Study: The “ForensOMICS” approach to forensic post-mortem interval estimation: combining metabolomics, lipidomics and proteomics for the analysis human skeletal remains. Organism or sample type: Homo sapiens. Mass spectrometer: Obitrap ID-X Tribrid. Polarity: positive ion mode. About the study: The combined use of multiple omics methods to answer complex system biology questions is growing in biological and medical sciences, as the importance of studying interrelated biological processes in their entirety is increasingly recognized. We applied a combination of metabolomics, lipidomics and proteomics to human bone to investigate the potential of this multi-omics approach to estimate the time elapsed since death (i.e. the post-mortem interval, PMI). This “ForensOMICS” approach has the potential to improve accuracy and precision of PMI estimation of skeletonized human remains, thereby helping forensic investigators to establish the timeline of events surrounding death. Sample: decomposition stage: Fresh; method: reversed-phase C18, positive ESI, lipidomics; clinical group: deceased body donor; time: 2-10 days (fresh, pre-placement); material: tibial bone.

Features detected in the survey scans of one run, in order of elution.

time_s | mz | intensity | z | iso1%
119 | 548.3463 | 1.7e6 | 1 | 28
119 | 460.2945 | 1.7e6 | - | -
119 | 538.3498 | 1.5e6 | 1 | 29
119 | 601.4713 | 1.5e6 | 1 | 19
119 | 465.2496 | 9.7e5 | - | -
119 | 517.3712 | 9.2e5 | - | -
119 | 665.4201 | 8.8e5 | - | -
119 | 620.4037 | 8.8e5 | - | -
119 | 418.3535 | 8.6e5 | - | -
119 | 529.8341 | 7.7e5 | - | -
119 | 426.3248 | 7.0e5 | - | -
119 | 534.8574 | 6.8e5 | - | -
119 | 483.8787 | 5.7e5 | - | -
120 | 874.5722 | 3.1e6 | 1 | 54
120 | 778.0459 | 2.6e6 | 1 | 21
120 | 1030.6874 | 2.5e6 | 1 | 45
120 | 834.5777 | 2.5e6 | - | -
120 | 644.4942 | 2.4e6 | 1 | 50
120 | 540.4472 | 2.3e6 | 1 | 26
120 | 879.6089 | 2.2e6 | 2 | 63
120 | 878.6033 | 2.1e6 | - | -
120 | 782.4928 | 2.1e6 | 1 | 31
120 | 628.3843 | 2.0e6 | - | -
120 | 918.5982 | 2.0e6 | 1 | 41
120 | 557.9148 | 2.0e6 | - | -
120 | 548.3944 | 2.0e6 | - | -
120 | 594.4452 | 1.9e6 | - | -
120 | 923.6353 | 1.9e6 | - | -
120 | 756.5334 | 1.8e6 | - | -
120 | 512.3432 | 1.7e6 | 2 | 45
120 | 358.2956 | 1.6e6 | 1 | 20
120 | 822.0716 | 1.5e6 | - | -
120 | 551.3455 | 1.4e6 | 2 | 70
120 | 592.4196 | 1.4e6 | 3 | 114
120 | 790.5884 | 1.4e6 | - | -
120 | 843.5443 | 1.3e6 | 1 | 33
120 | 799.5186 | 1.3e6 | 1 | 30
120 | 1040.6296 | 1.3e6 | 1 | 65
120 | 636.4463 | 1.3e6 | - | -
120 | 902.1259 | 1.3e6 | - | -
120 | 962.6249 | 1.3e6 | 1 | 35
120 | 922.6297 | 1.2e6 | - | -
120 | 490.8320 | 1.2e6 | - | -
120 | 471.3723 | 1.1e6 | - | -
120 | 554.4627 | 1.1e6 | - | -
120 | 634.4249 | 1.1e6 | - | -
120 | 470.3327 | 1.1e6 | 2 | 76
120 | 887.5702 | 1.1e6 | - | -
120 | 826.5185 | 1.1e6 | - | -
120 | 1074.7136 | 1.1e6 | 1 | 81
120 | 583.4098 | 1.1e6 | - | -
120 | 478.3221 | 1.1e6 | - | -
120 | 964.7132 | 1.0e6 | 1 | 49
120 | 584.4729 | 9.9e5 | - | -
120 | 865.5958 | 9.7e5 | 1 | 57
120 | 487.3611 | 9.5e5 | - | -
120 | 492.3457 | 9.0e5 | 2 | 66
120 | 771.0514 | 8.8e5 | - | -
120 | 414.3220 | 8.8e5 | - | -
120 | 637.1149 | 8.7e5 | - | -
120 | 788.6089 | 8.5e5 | - | -
120 | 1084.6558 | 8.5e5 | - | -
120 | 843.5833 | 8.4e5 | 2 | 125
120 | 598.0859 | 7.9e5 | - | -
120 | 703.5404 | 7.6e5 | - | -
120 | 776.5723 | 7.6e5 | - | -
120 | 690.9962 | 7.2e5 | - | -
120 | 640.4021 | 7.1e5 | - | -
120 | 678.4459 | 6.9e5 | - | -
120 | 793.0634 | 6.8e5 | - | -
120 | 775.4840 | 6.6e5 | - | -
120 | 870.5455 | 6.5e5 | - | -
120 | 448.3199 | 6.5e5 | - | -
120 | 755.4932 | 6.4e5 | - | -
120 | 351.2534 | 6.3e5 | - | -
120 | 584.4378 | 6.2e5 | - | -
120 | 840.5680 | 6.1e5 | - | -
120 | 877.6637 | 6.0e5 | - | -
120 | 628.4993 | 5.7e5 | - | -
120 | 738.4668 | 2.7e6 | 1 | 46
120 | 830.5463 | 2.3e6 | 1 | 35
120 | 996.6034 | 1.4e6 | 1 | 71
121 | 394.3533 | 2.4e6 | 1 | 20
121 | 650.4144 | 2.2e6 | 1 | 35
121 | 518.3359 | 2.0e6 | - | -
121 | 378.3586 | 2.0e6 | 1 | 30
121 | 952.5776 | 1.3e6 | 1 | 63
121 | 377.3270 | 1.2e6 | - | -
121 | 695.4436 | 1.1e6 | - | -
121 | 443.3350 | 1.0e6 | 1 | 37
121 | 350.3269 | 7.8e5 | - | -
121 | 524.3232 | 6.6e5 | - | -
121 | 430.2836 | 5.8e5 | - | -
121 | 598.4200 | 5.7e5 | - | -
122 | 562.3618 | 1.6e6 | 1 | 29
122 | 474.3099 | 1.5e6 | 1 | 16
122 | 547.3989 | 1.2e6 | - | -
122 | 503.3732 | 9.1e5 | - | -
122 | 435.2391 | 7.0e5 | - | -
122 | 449.8092 | 6.6e5 | 2 | 59
123 | 606.3882 | 1.8e6 | 1 | 53
123 | 573.4399 | 1.2e6 | - | -
123 | 479.2654 | 8.6e5 | - | -
123 | 735.0229 | 7.2e5 | - | -
123 | 519.3384 | 6.0e5 | - | -
125 | 426.3432 | 2.9e6 | 1 | 27
125 | 510.4366 | 2.5e6 | 1 | 30
125 | 786.5205 | 1.8e6 | 1 | 49
125 | 742.4948 | 1.8e6 | 1 | 41
125 | 664.4630 | 8.2e5 | - | -
125 | 944.6411 | 6.9e5 | - | -
125 | 902.6273 | 6.0e5 | - | -
125 | 864.5253 | 1.9e6 | 1 | 54
125 | 1080.7981 | 1.9e6 | 1 | 46
125 | 908.5513 | 1.6e6 | 1 | 51
125 | 992.7449 | 1.5e6 | - | -
125 | 1036.7709 | 1.4e6 | 1 | 57
125 | 698.4689 | 1.3e6 | 1 | 40
125 | 948.7189 | 1.2e6 | 1 | 55
125 | 1168.8485 | 1.2e6 | 1 | 105
125 | 964.7138 | 1.1e6 | - | -
125 | 843.5834 | 1.1e6 | - | -
125 | 771.4865 | 9.3e5 | - | -
125 | 821.5024 | 8.6e5 | - | -
125 | 1184.8441 | 8.5e5 | 1 | 58
125 | 1052.7657 | 8.3e5 | - | -
125 | 620.4369 | 7.5e5 | - | -
125 | 1140.8180 | 7.5e5 | 1 | 74
125 | 924.1393 | 7.4e5 | - | -
125 | 945.6502 | 6.7e5 | - | -
126 | 636.7802 | 9.3e5 | - | -
126 | 578.4132 | 7.9e5 | - | -
126 | 385.1790 | 6.7e5 | - | -
126 | 365.2905 | 6.6e5 | - | -
127 | 820.4998 | 1.9e6 | - | -
127 | 382.3172 | 1.9e6 | - | -
127 | 416.3379 | 1.4e6 | - | -
127 | 395.2775 | 1.1e6 | - | -
127 | 654.4425 | 1.0e6 | - | -
127 | 593.0886 | 1.0e6 | - | -
127 | 586.4527 | 1.0e6 | - | -
127 | 483.8785 | 1.0e6 | - | -
127 | 576.4109 | 1.0e6 | - | -
127 | 643.4058 | 9.7e5 | 2 | 55
127 | 353.2691 | 9.3e5 | - | -
127 | 393.2620 | 9.2e5 | 1 | 37
127 | 507.3687 | 9.1e5 | - | -
127 | 554.0594 | 8.0e5 | - | -
127 | 372.3115 | 8.0e5 | - | -
127 | 621.3934 | 7.2e5 | 2 | 74
127 | 485.3563 | 6.6e5 | 2 | 81
127 | 713.0095 | 6.1e5 | - | -
127 | 421.3532 | 5.8e5 | - | -
127 | 537.6767 | 5.7e5 | - | -
127 | 718.5307 | 5.7e5 | - | -
128 | 360.3396 | 2.1e6 | 1 | 31
128 | 406.2807 | 1.8e6 | 1 | 15
128 | 776.4738 | 1.4e6 | 1 | 47
128 | 532.3848 | 8.3e5 | 1 | 47
128 | 666.4672 | 8.0e5 | - | -
128 | 630.4786 | 7.1e5 | - | -
128 | 731.4591 | 6.8e5 | - | -
128 | 379.3062 | 6.8e5 | - | -
128 | 366.3222 | 6.4e5 | - | -
129 | 396.3326 | 2.2e6 | - | -
129 | 468.3089 | 2.0e6 | 1 | 25
129 | 622.1043 | 1.3e6 | - | -
129 | 398.3272 | 1.2e6 | - | -
129 | 542.4265 | 1.0e6 | 1 | 32
129 | 732.4475 | 1.0e6 | 1 | 63
129 | 727.4605 | 1.0e6 | 1 | 37
129 | 540.4474 | 8.9e5 | - | -
129 | 824.5731 | 6.8e5 | - | -
129 | 488.3593 | 6.3e5 | - | -
129 | 371.3277 | 1.4e6 | 1 | 27
130 | 570.4212 | 2.0e6 | - | -
130 | 544.3399 | 1.2e6 | 1 | 35
130 | 662.4843 | 6.8e5 | - | -
132 | 639.4078 | 1.7e6 | 1 | 27
132 | 820.5989 | 1.7e6 | 1 | 26
132 | 776.5725 | 1.6e6 | 1 | 32
132 | 526.3951 | 1.5e6 | - | -
132 | 1124.8229 | 1.3e6 | 1 | 56
132 | 498.4005 | 1.0e6 | 1 | 29
132 | 780.5465 | 9.2e5 | 1 | 50
132 | 736.5207 | 9.2e5 | 1 | 37
132 | 454.3744 | 9.1e5 | - | -
132 | 1096.7916 | 9.1e5 | 1 | 66
132 | 864.6245 | 7.8e5 | - | -
132 | 473.5044 | 6.2e5 | - | -
132 | 688.4220 | 5.7e5 | 1 | 48
132 | 448.2910 | 2.2e6 | 1 | 26
132 | 403.2332 | 1.2e6 | 1 | 22
133 | 424.3429 | 8.7e5 | 1 | 22
133 | 425.2153 | 8.1e5 | 1 | 20
134 | 973.9662 | 7.0e5 | 1 | 94
135 | 687.7254 | 2.1e6 | 1 | 44
135 | 732.5465 | 1.7e6 | 1 | 31
135 | 752.4455 | 7.4e5 | 1 | 45
135 | 648.4680 | 5.8e5 | 1 | 32
137 | 688.5203 | 2.3e6 | 1 | 33
137 | 708.4198 | 1.6e6 | 1 | 43
137 | 524.3745 | 6.1e5 | - | -
138 | 644.4941 | 2.8e6 | 1 | 39
138 | 487.5201 | 2.5e6 | - | -
138 | 612.4265 | 7.3e5 | - | -
138 | 395.2773 | 5.8e5 | - | -
139 | 598.0855 | 9.0e5 | - | -
140 | 458.3480 | 1.9e6 | 1 | 30
140 | 485.2900 | 2.5e6 | 1 | 40
140 | 502.3166 | 1.7e6 | - | -
140 | 627.4362 | 7.4e5 | - | -
140 | 507.2715 | 6.4e5 | - | -
143 | 843.5825 | 3.0e6 | 2 | 96
143 | 746.5621 | 2.5e6 | 1 | 25
143 | 865.5954 | 2.2e6 | 2 | 78
143 | 568.4002 | 1.9e6 | 3 | 80
143 | 790.5880 | 1.8e6 | 1 | 31
143 | 943.1288 | 1.7e6 | - | -
143 | 887.6086 | 1.7e6 | 2 | 87
143 | 682.3628 | 1.7e6 | 1 | 33
143 | 920.6138 | 1.7e6 | - | -
143 | 880.1128 | 1.6e6 | 1 | 29
143 | 858.6012 | 1.3e6 | - | -
143 | 520.3294 | 1.3e6 | - | -
143 | 583.0753 | 1.2e6 | 3 | 114
143 | 597.7508 | 1.2e6 | - | -
143 | 654.3316 | 1.1e6 | 1 | 38
143 | 832.6351 | 1.0e6 | - | -
143 | 666.4331 | 9.8e5 | 1 | 30
143 | 943.6298 | 9.7e5 | - | -
143 | 612.7609 | 9.4e5 | - | -
143 | 598.4200 | 9.4e5 | - | -
143 | 488.5236 | 9.3e5 | - | -
143 | 946.1519 | 9.3e5 | - | -
143 | 834.6141 | 9.2e5 | - | -
143 | 563.7374 | 9.1e5 | - | -
143 | 584.4727 | 8.6e5 | - | -
143 | 1052.7657 | 8.3e5 | - | -
143 | 905.6953 | 8.2e5 | - | -
143 | 754.6145 | 8.0e5 | - | -
143 | 731.4584 | 8.0e5 | 2 | 87
143 | 788.6088 | 8.0e5 | - | -
143 | 442.3533 | 7.8e5 | - | -
143 | 414.3220 | 7.6e5 | - | -
143 | 540.4109 | 7.3e5 | - | -
143 | 815.0768 | 7.0e5 | - | -
143 | 861.6698 | 6.9e5 | - | -
143 | 634.4299 | 6.7e5 | - | -
143 | 964.6404 | 6.7e5 | 2 | 132
143 | 684.5618 | 6.1e5 | - | -
143 | 686.5045 | 6.1e5 | - | -
143 | 397.2954 | 6.1e5 | - | -
143 | 584.4369 | 6.1e5 | - | -
143 | 560.4151 | 6.0e5 | - | -
143 | 859.1016 | 5.7e5 | - | -
143 | 931.6350 | 5.7e5 | 2 | 83
143 | 483.3767 | 9.9e5 | - | -
144 | 539.0495 | 2.1e6 | - | -
144 | 586.3089 | 7.7e5 | - | -
144 | 991.6714 | 3.0e6 | 1 | 39
144 | 553.7249 | 2.2e6 | 3 | 79
144 | 753.6109 | 2.2e6 | - | -
144 | 1080.7968 | 1.6e6 | 1 | 45
144 | 948.7184 | 1.5e6 | - | -
144 | 921.1156 | 1.4e6 | 2 | 89
144 | 1168.8489 | 1.4e6 | 1 | 70
144 | 1013.6538 | 1.3e6 | 1 | 50
144 | 1124.8230 | 1.2e6 | 1 | 75
144 | 942.6272 | 1.2e6 | - | -
144 | 1008.7391 | 1.2e6 | - | -
144 | 1017.6862 | 9.8e5 | - | -
144 | 1140.8168 | 9.0e5 | 1 | 57
144 | 964.7132 | 8.8e5 | - | -
144 | 493.2359 | 8.8e5 | - | -
144 | 499.4735 | 8.5e5 | - | -
144 | 1184.8431 | 7.8e5 | 1 | 67
144 | 674.4626 | 7.4e5 | - | -
144 | 625.3226 | 7.1e5 | - | -
144 | 478.3302 | 6.9e5 | 1 | 47
144 | 945.6512 | 6.8e5 | - | -
144 | 526.3142 | 5.9e5 | - | -
145 | 898.6012 | 1.8e6 | 2 | 82
145 | 399.3586 | 8.7e5 | 1 | 37
145 | 581.2962 | 8.4e5 | - | -
146 | 524.3618 | 2.9e6 | - | -
146 | 539.3840 | 1.7e6 | - | -
146 | 779.0487 | 7.8e5 | - | -
146 | 539.7185 | 7.6e5 | - | -
147 | 876.5877 | 2.1e6 | 2 | 99
147 | 402.3584 | 1.9e6 | 1 | 27
147 | 524.7088 | 1.4e6 | - | -
147 | 376.3194 | 6.7e5 | - | -
149 | 924.6389 | 6.5e5 | - | -
149 | 356.3527 | 5.7e5 | - | -
150 | 854.5748 | 2.7e6 | 2 | 107
150 | 808.5692 | 2.5e6 | 1 | 53
150 | 478.3533 | 2.5e6 | - | -
150 | 452.3952 | 2.3e6 | 1 | 20
150 | 560.3465 | 2.2e6 | 1 | 43
150 | 360.3630 | 2.0e6 | 1 | 19
150 | 496.4211 | 1.5e6 | 1 | 32
150 | 352.3215 | 1.5e6 | 1 | 28
150 | 454.2935 | 1.5e6 | 1 | 23
150 | 480.3092 | 1.3e6 | 1 | 41
150 | 509.6991 | 1.2e6 | 3 | 82
150 | 650.4394 | 1.1e6 | - | -
150 | 548.3709 | 1.0e6 | 1 | 30
150 | 354.4099 | 1.0e6 | 1 | 31
150 | 407.3374 | 7.6e5 | - | -
150 | 665.4192 | 7.2e5 | - | -
150 | 537.2708 | 6.5e5 | - | -
150 | 525.0430 | 6.4e5 | - | -
150 | 372.3481 | 6.2e5 | - | -
151 | 832.5626 | 2.9e6 | 2 | 85
152 | 519.0428 | 1.3e6 | - | -
152 | 433.2954 | 6.0e5 | 1 | 28
152 | 735.5246 | 5.6e5 | - | -
153 | 810.5490 | 2.9e6 | 2 | 75
154 | 510.3556 | 3.1e6 | 1 | 23
154 | 788.5364 | 2.1e6 | 2 | 101
154 | 408.3690 | 1.7e6 | 1 | 32
154 | 516.3205 | 1.6e6 | 1 | 31
154 | 380.3379 | 1.6e6 | 1 | 19
154 | 448.3639 | 9.1e5 | - | -
154 | 479.3564 | 6.7e5 | - | -
154 | 420.3324 | 7.1e5 | 1 | 33
155 | 363.3109 | 2.4e6 | - | -
155 | 527.4349 | 1.4e6 | - | -
155 | 417.3006 | 8.1e5 | - | -
157 | 483.3643 | 2.1e6 | - | -
157 | 716.5519 | 5.9e5 | - | -
157 | 504.3427 | 5.9e5 | - | -
159 | 744.5104 | 2.7e6 | 2 | 77
159 | 766.5230 | 2.7e6 | 2 | 75
159 | 364.3426 | 1.9e6 | 1 | 21
159 | 510.4365 | 8.4e5 | 1 | 31
159 | 582.2071 | 7.9e5 | - | -
159 | 665.7968 | 7.7e5 | 3 | 112
159 | 687.4806 | 6.1e5 | 1 | 51
159 | 530.3581 | 6.1e5 | 1 | 32
159 | 571.6134 | 2.8e6 | 1 | 40
159 | 438.2984 | 2.1e6 | 1 | 23
159 | 518.3690 | 1.9e6 | - | -
159 | 457.2931 | 1.5e6 | - | -
159 | 946.1526 | 1.0e6 | 1 | 21
159 | 651.1213 | 1.0e6 | 3 | 120
159 | 523.3247 | 9.3e5 | 1 | 30
159 | 496.3637 | 8.9e5 | 1 | 41
159 | 672.5258 | 8.2e5 | 1 | 48
160 | 636.4460 | 1.5e6 | 3 | 85
160 | 464.3141 | 7.7e5 | - | -
160 | 722.4973 | 1.5e6 | 2 | 68
161 | 444.2633 | 3.0e6 | 1 | 21
161 | 1140.8177 | 2.7e6 | 1 | 60
161 | 580.4294 | 2.3e6 | - | -
161 | 1184.8438 | 1.8e6 | 1 | 72
161 | 923.6376 | 1.3e6 | 2 | 84
161 | 945.6509 | 8.8e5 | - | -
162 | 607.0951 | 2.3e6 | 3 | 83
162 | 621.7703 | 1.7e6 | 3 | 94
162 | 466.4108 | 1.2e6 | 1 | 30
162 | 700.9859 | 9.0e5 | - | -
162 | 628.4994 | 7.9e5 | - | -
162 | 723.5005 | 6.5e5 | - | -
163 | 901.6246 | 1.5e6 | 2 | 107
163 | 516.3898 | 7.4e5 | 1 | 32
165 | 1052.7653 | 2.5e6 | 1 | 54
165 | 592.4194 | 2.3e6 | 3 | 91
165 | 428.3740 | 2.1e6 | 1 | 26
165 | 879.6112 | 2.1e6 | 2 | 102
165 | 1096.7917 | 2.0e6 | 1 | 54
165 | 700.4841 | 1.1e6 | 1 | 40
165 | 584.4732 | 1.1e6 | - | -
165 | 577.7440 | 2.4e6 | 3 | 101
165 | 454.3897 | 2.0e6 | 1 | 35
165 | 394.3533 | 1.8e6 | 1 | 21
165 | 422.3847 | 1.4e6 | - | -
165 | 678.4708 | 7.3e5 | 2 | 64
169 | 550.3865 | 2.5e6 | 1 | 30
169 | 377.3269 | 2.3e6 | - | -
169 | 540.4470 | 1.2e6 | 1 | 35
169 | 354.3369 | 1.1e6 | 1 | 24
169 | 514.3904 | 1.0e6 | - | -
169 | 427.3897 | 8.7e5 | 1 | 38
169 | 400.2370 | 7.9e5 | - | -
169 | 837.0896 | 7.3e5 | - | -
169 | 581.7023 | 7.0e5 | - | -
169 | 399.3949 | 6.6e5 | - | -
169 | 428.2682 | 6.5e5 | - | -
169 | 656.4563 | 6.2e5 | 2 | 52
169 | 567.0267 | 6.2e5 | - | -
169 | 493.6506 | 5.8e5 | - | -
169 | 358.3683 | 6.0e5 | - | -
170 | 534.3871 | 1.2e6 | - | -
171 | 1008.7391 | 2.9e6 | 1 | 63
171 | 533.7180 | 2.7e6 | 1 | 18
171 | 836.5888 | 2.3e6 | - | -
171 | 992.7437 | 2.0e6 | 1 | 51
171 | 430.3896 | 2.0e6 | 1 | 32
